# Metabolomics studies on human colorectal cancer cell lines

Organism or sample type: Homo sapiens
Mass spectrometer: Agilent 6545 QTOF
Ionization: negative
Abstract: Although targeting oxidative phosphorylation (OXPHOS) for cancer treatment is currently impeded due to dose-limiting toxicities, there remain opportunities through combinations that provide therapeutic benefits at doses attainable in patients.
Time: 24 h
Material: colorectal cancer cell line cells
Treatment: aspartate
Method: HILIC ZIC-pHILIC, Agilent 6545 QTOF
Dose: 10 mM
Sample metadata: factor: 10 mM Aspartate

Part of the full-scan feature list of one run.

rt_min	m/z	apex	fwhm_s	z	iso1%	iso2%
28.96	184.938	3.1e3	16	-	-	-
28.96	254.019	2.7e3	13	-	-	-
28.97	331.000	4.8e3	5	-	-	-
28.97	344.062	4.5e3	41	-	-	-
28.97	339.904	4.0e3	10	-	-	-
28.97	345.043	2.2e3	48	-	-	-
28.97	194.988	2.2e3	7	-	-	-
28.97	488.961	2.1e3	7	-	-	-
28.97	291.159	2.1e3	14	-	-	-
28.98	394.997	5.0e3	7	-	-	-
28.98	191.018	2.6e3	112	-	-	-
28.98	294.133	2.1e3	5	-	-	-
29.00	444.995	4.1e3	13	-	-	-
29.00	253.528	2.8e3	20	-	-	-
29.00	233.039	2.7e3	17	-	-	-
29.00	471.117	2.7e3	28	-	-	-
29.00	380.998	2.6e3	14	-	-	-
29.00	313.168	2.5e3	13	-	-	-
29.00	294.982	2.5e3	10	-	-	-
29.00	538.957	2.4e3	29	-	-	-
29.01	344.041	7.8e3	107	-	-	-
29.01	164.051	6.9e3	63	-	-	-
29.01	276.044	4.7e3	16	-	-	-
29.01	605.017	3.1e3	23	-	-	-
29.01	276.064	2.3e3	26	-	-	-
29.01	340.225	2.1e3	11	-	-	-
29.02	90.010	8.6e3	133	-	-	-
29.02	485.132	8.1e3	26	-	-	-
29.02	485.157	4.9e3	12	-	-	-
29.02	411.112	3.9e3	15	-	-	-
29.02	370.871	3.0e3	14	-	-	-
29.02	248.084	2.9e3	5	-	-	-
29.02	267.162	2.7e3	5	-	-	-
29.02	233.924	2.4e3	7	-	-	-
29.03	310.904	7.7e3	8	-	-	-
29.03	292.911	6.6e3	11	-	-	-
29.03	297.173	5.8e3	16	-	-	-
29.03	513.163	5.1e3	27	1	44	-
29.03	274.881	3.7e3	5	-	-	-
29.03	254.022	2.5e3	4	-	-	-
29.03	395.889	2.3e3	9	-	-	-
29.03	334.543	2.3e3	7	-	-	-
29.03	327.183	2.2e3	31	-	-	-
29.03	577.817	2.2e3	5	-	-	-
29.03	665.829	2.1e3	6	-	-	-
29.03	273.882	2.1e3	5	-	-	-
29.03	624.819	2.1e3	9	-	-	-
29.03	78.978	2.0e3	6	-	-	-
29.03	726.794	2.0e3	6	-	-	-
29.04	208.025	9.6e3	73	1	19	-
29.04	155.989	8.5e3	81	-	-	-
29.04	604.014	8.0e3	26	-	-	-
29.04	247.457	6.2e3	3	-	-	-
29.04	397.083	5.3e3	30	-	-	-
29.04	376.031	3.5e3	43	-	-	-
29.04	380.927	3.0e3	50	-	-	-
29.04	513.189	2.9e3	24	-	-	-
29.04	257.943	2.8e3	20	-	-	-
29.04	561.859	2.7e3	8	-	-	-
29.04	79.969	2.5e3	38	-	-	-
29.04	456.854	2.4e3	5	-	-	-
29.04	571.023	2.3e3	12	-	-	-
29.04	298.156	2.2e3	14	-	-	-
29.04	563.855	2.2e3	6	-	-	-
29.04	132.937	2.2e3	5	-	-	-
29.04	311.902	2.2e3	3	-	-	-
29.04	502.839	2.0e3	6	-	-	-
29.05	499.148	7.9e3	34	1	39	-
29.05	486.135	3.5e3	22	-	-	-
29.05	235.007	2.9e3	35	-	-	-
29.06	251.030	7.0e3	56	-	-	-
29.06	251.049	3.8e3	52	-	-	-
29.06	560.899	2.7e3	9	-	-	-
29.06	381.905	2.0e3	10	-	-	-
29.08	164.003	2.3e3	16	-	-	-
29.09	254.001	2.3e3	9	-	-	-
29.09	209.009	2.2e3	27	-	-	-
29.10	100.946	2.2e3	8	-	-	-
29.10	630.013	2.1e3	22	-	-	-
29.11	268.993	2.6e3	16	-	-	-
29.12	121.029	5.5e3	64	-	-	-
29.17	208.042	5.3e3	62	-	-	-
29.19	434.123	4.7e3	7	-	-	-
29.21	239.159	2.7e3	70	-	-	-
29.21	604.140	2.1e3	6	-	-	-
29.21	451.102	2.0e3	3	-	-	-
29.22	165.018	6.8e3	65	-	-	-
29.22	269.012	2.2e3	12	-	-	-
29.22	254.001	2.2e3	22	-	-	-
29.23	298.912	2.0e3	6	-	-	-
29.24	391.093	3.2e3	32	-	-	-
29.24	329.114	2.0e3	11	-	-	-
29.26	165.037	4.5e3	60	-	-	-
29.26	380.999	3.1e3	5	-	-	-
29.26	328.945	3.1e3	37	-	-	-
29.26	268.993	3.0e3	103	-	-	-
29.26	594.990	2.4e3	7	-	-	-
29.26	535.076	2.0e3	22	-	-	-
29.29	224.020	3.0e3	29	-	-	-
29.29	293.197	2.1e3	12	-	-	-
